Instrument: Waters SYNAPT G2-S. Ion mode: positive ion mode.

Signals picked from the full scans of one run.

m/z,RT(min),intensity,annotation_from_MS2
804.514,10.12,6.5e3,
786.513,10.12,6.1e3,
838.940,10.12,4.3e3,
844.553,10.12,4.1e3,
788.094,10.12,3.7e3,
703.572,10.18,8.7e3,
810.024,10.18,5.7e3,
798.117,10.18,4.1e3,
792.111,10.18,3.8e3,
780.548,10.26,5.7e5,C42H80NNaO8P+
796.521,10.26,1.1e5,
783.560,10.26,1.3e4,
812.535,10.32,6.0e3,
736.283,10.32,4.9e3,
739.463,10.32,4.7e3,
740.479,10.40,7.9e3,
765.996,10.40,7.3e3,
806.523,10.40,6.8e3,
760.891,10.40,6.0e3,
760.683,10.40,5.2e3,
765.303,10.40,4.7e3,
798.709,10.40,4.5e3,
766.988,10.40,4.5e3,
827.930,10.40,4.0e3,
828.326,10.40,4.0e3,
797.916,10.40,3.9e3,
797.721,10.40,3.9e3,
782.283,10.40,3.9e3,
807.713,10.40,3.8e3,
769.488,10.46,8.0e3,
819.520,10.46,7.1e3,
742.482,10.46,7.1e3,
776.487,10.46,6.9e3,
801.521,10.46,6.6e3,
703.446,10.46,6.2e3,
756.496,10.46,5.7e3,
736.469,10.46,5.5e3,
810.713,10.46,5.0e3,
839.046,10.46,4.9e3,
775.298,10.46,4.9e3,
789.904,10.46,4.8e3,
753.462,10.46,4.7e3,
839.293,10.46,4.6e3,
828.034,10.46,4.6e3,
801.707,10.46,4.5e3,
789.002,10.46,4.1e3,
767.312,10.46,4.1e3,
751.290,10.46,4.0e3,
740.273,10.46,3.7e3,
815.330,10.46,3.6e3,
737.468,10.54,9.2e3,
784.494,10.54,8.8e3,
832.525,10.54,7.7e3,
745.481,10.54,7.1e3,
797.289,10.54,6.6e3,
753.493,10.54,6.2e3,
705.451,10.54,6.0e3,
734.272,10.54,5.9e3,
810.318,10.54,5.9e3,
793.004,10.54,5.8e3,
785.486,10.54,5.6e3,
781.296,10.54,5.5e3,
763.689,10.54,5.3e3,
784.300,10.54,5.0e3,
775.687,10.54,4.8e3,
750.467,10.54,4.7e3,
815.535,10.54,4.6e3,
792.321,10.54,4.6e3,
782.510,10.54,4.6e3,
780.906,10.54,4.5e3,
726.283,10.54,4.4e3,
750.891,10.54,4.4e3,
789.309,10.54,4.4e3,
764.282,10.54,4.3e3,
750.498,10.54,4.3e3,
790.103,10.54,4.3e3,
759.303,10.54,4.3e3,
828.284,10.54,4.2e3,
839.933,10.54,4.1e3,
744.972,10.54,4.0e3,
789.111,10.54,4.0e3,
759.984,10.54,4.0e3,
712.439,10.54,3.8e3,
725.455,10.54,3.8e3,
697.428,10.54,3.8e3,
793.106,10.54,3.7e3,
783.707,10.54,3.7e3,
798.012,10.54,3.6e3,
758.473,10.54,3.6e3,
810.128,10.54,3.6e3,
727.474,10.60,6.3e3,
829.535,10.60,5.9e3,
754.476,10.60,5.9e3,
726.460,10.60,5.7e3,
781.102,10.60,5.4e3,
774.485,10.60,5.0e3,
830.933,10.60,4.9e3,
729.455,10.60,4.8e3,
728.466,10.60,4.8e3,
780.306,10.60,4.5e3,
686.444,10.60,4.0e3,
806.020,10.60,4.0e3,
776.678,10.60,3.9e3,
754.088,10.60,3.9e3,
742.297,10.60,3.8e3,
822.538,10.66,9.5e3,
783.499,10.66,5.1e3,
804.501,10.66,4.8e3,
769.506,10.66,4.7e3,
841.555,10.66,4.5e3,
754.682,10.66,4.4e3,
720.463,10.66,4.1e3,
665.412,10.66,3.8e3,
783.114,10.66,3.7e3,
716.658,10.66,3.7e3,
834.597,10.75,2.4e4,C48H85NO8P+
765.500,10.75,5.9e3,
728.478,10.75,4.8e3,
679.430,10.75,4.3e3,
804.316,10.75,4.1e3,
822.023,10.75,4.0e3,
795.018,10.75,4.0e3,
847.541,10.75,3.7e3,
757.493,10.81,6.8e3,
788.503,10.81,6.3e3,
832.547,10.81,5.2e3,
783.903,10.81,4.5e3,
770.677,10.81,4.4e3,
751.981,10.81,3.7e3,
793.493,10.81,3.7e3,
799.514,10.95,6.7e3,
820.534,10.95,6.1e3,
730.463,10.95,6.0e3,
833.536,10.95,5.8e3,
813.529,10.95,5.5e3,
787.507,10.95,5.3e3,
797.506,10.95,4.8e3,
795.907,10.95,4.4e3,
797.532,10.95,3.8e3,
757.678,10.95,3.8e3,
741.470,11.03,7.2e3,
749.478,11.03,6.4e3,
836.534,11.03,6.4e3,
799.501,11.03,6.3e3,
715.453,11.03,5.7e3,
744.479,11.03,5.6e3,
773.482,11.03,5.2e3,
729.478,11.03,5.2e3,
761.482,11.03,5.2e3,
816.535,11.03,4.9e3,
828.530,11.03,4.7e3,
690.444,11.03,4.4e3,
708.456,11.03,4.3e3,
732.460,11.03,4.1e3,
752.080,11.03,4.0e3,
795.709,11.03,4.0e3,
799.016,11.03,3.9e3,
816.126,11.03,3.9e3,
786.709,11.03,3.9e3,
748.294,11.03,3.9e3,
753.503,11.03,3.9e3,
808.544,11.03,3.9e3,
798.911,11.03,3.9e3,
773.004,11.03,3.9e3,
811.019,11.03,3.8e3,
844.548,11.03,3.7e3,
825.530,11.09,7.0e3,
835.544,11.09,5.7e3,
789.510,11.09,5.3e3,
782.520,11.09,5.2e3,
724.474,11.09,4.8e3,
748.881,11.09,4.1e3,
777.111,11.09,3.8e3,
781.102,11.09,3.6e3,
769.295,11.09,3.6e3,
731.468,11.15,5.5e3,
703.454,11.15,4.2e3,
773.287,11.15,3.7e3,
740.484,11.15,3.7e3,
680.444,11.15,3.6e3,
694.439,11.23,5.2e3,
709.463,11.23,4.9e3,
780.904,11.23,3.7e3,
784.496,11.23,3.7e3,
763.491,11.29,4.7e3,
818.535,11.29,4.3e3,
742.479,11.37,5.3e3,
770.491,11.37,4.5e3,
780.312,11.37,3.7e3,
771.507,11.37,3.7e3,
769.484,11.43,4.5e3,
788.518,11.43,4.3e3,
742.878,11.43,4.1e3,
760.478,11.43,3.7e3,
842.547,11.43,3.6e3,
745.477,11.51,4.9e3,
754.482,11.51,4.1e3,
681.433,11.51,3.8e3,
772.101,11.51,3.7e3,
826.518,11.51,3.6e3,
734.477,11.51,3.6e3,
708.508,11.71,1.4e5,
663.450,11.71,1.2e5,
685.433,11.71,9.6e4,
701.406,11.71,3.6e4,
830.564,11.85,3.8e3,
810.597,11.99,2.7e4,C46H84NO8P [M+H]+
848.552,11.99,1.1e4,
794.520,11.99,3.7e3,
798.511,11.99,3.6e3,
735.475,12.19,4.3e3,
802.537,12.53,5.4e3,
715.539,12.53,4.1e3,
818.505,12.53,4.0e3,
780.550,12.59,1.2e4,
689.545,12.59,1.2e4,
802.528,12.59,7.2e3,
722.642,12.59,5.8e3,
826.554,12.67,4.3e3,
778.531,12.73,6.4e3,
124.087,13.20,8.1e3,
103.956,13.29,1.2e4,
144.982,13.29,6.9e3,
105.954,13.29,5.5e3,
782.564,13.43,9.6e5,C42H82NNaO8P+
808.579,13.43,7.4e5,
786.597,13.43,5.7e5,PC 36:2; C44H84NO8P [M+H]+
760.581,13.43,4.6e5,PC 34:1; C42H82NO8P [M+H]+
806.565,13.43,4.3e5,PC 38:6; C46H80NO8P [M+H]+
804.548,13.43,4.2e5,
828.548,13.43,3.5e5,C46H80NO8P [M+Na]+
824.552,13.43,2.5e5,
798.537,13.43,2.0e5,
844.522,13.43,1.7e5,
830.560,13.43,1.6e5,
846.532,13.43,9.8e4,
756.550,13.43,7.5e4,
832.577,13.43,7.2e4,
778.531,13.43,4.4e4,
780.549,13.43,4.2e4,
800.541,13.43,3.9e4,
834.593,13.43,3.8e4,
758.562,13.43,3.3e4,
734.567,13.43,3.1e4,
827.562,13.43,2.1e4,
818.509,13.43,1.2e4,
836.607,13.43,1.2e4,
820.580,13.43,1.1e4,
728.458,13.43,9.8e3,
772.581,13.43,7.0e3,
811.536,13.43,5.8e3,
814.530,13.43,5.0e3,
141.959,13.55,1.5e4,
111.968,13.55,4.9e3,
113.964,13.63,7.6e4,
241.883,13.69,6.8e3,
213.889,13.69,4.2e3,
131.930,13.77,8.6e3,
114.966,13.83,5.0e3,
137.988,13.91,2.5e4,
